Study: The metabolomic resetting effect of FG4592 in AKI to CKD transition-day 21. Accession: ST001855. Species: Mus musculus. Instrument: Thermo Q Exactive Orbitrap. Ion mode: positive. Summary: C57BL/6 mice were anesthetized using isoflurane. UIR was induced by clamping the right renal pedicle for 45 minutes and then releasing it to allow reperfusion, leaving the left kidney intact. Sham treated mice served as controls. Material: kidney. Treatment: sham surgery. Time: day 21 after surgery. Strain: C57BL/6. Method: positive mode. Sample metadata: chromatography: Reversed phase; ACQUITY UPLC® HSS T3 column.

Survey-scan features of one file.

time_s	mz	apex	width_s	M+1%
643	171.1	7.5e5	18	-
643	224.1	5.7e5	38	19
643	680.4	4.3e5	9	-
643	185.1	2.1e5	14	-
645	193.1	6.0e5	6	-
645	694.4	2.1e5	14	-
646	183.0	1.5e6	6	-
646	232.1	1.0e6	5	-
646	112.0	6.5e5	6	-
646	107.1	4.7e5	14	-
646	284.3	3.4e5	25	-
646	200.2	2.1e5	14	-
648	111.0	6.5e5	6	-
648	151.1	4.4e5	11	-
648	879.0	2.9e5	26	-
648	191.1	2.2e5	12	-
650	132.1	3.4e6	12	7
650	101.1	7.8e5	9	-
650	112.0	7.7e5	6	-
650	158.1	5.2e5	182	-
650	200.2	2.4e5	12	-
650	288.2	2.3e5	6	-
651	114.1	1.6e6	11	-
651	248.2	9.6e5	6	12
651	130.1	6.9e5	23	-
651	256.3	5.8e5	26	16
651	193.1	4.0e5	8	-
651	128.1	3.3e5	8	-
651	119.1	3.0e5	20	-
651	149.1	2.3e5	26	-
652	112.0	7.2e5	4	-
652	141.1	4.6e5	20	-
654	194.1	7.2e5	30	-
654	281.2	5.7e5	5	-
654	241.2	4.9e5	5	-
654	223.2	3.6e5	7	-
654	176.1	3.0e5	12	-
654	206.1	2.8e5	6	-
656	104.1	1.1e6	46	-
656	101.1	8.4e5	8	-
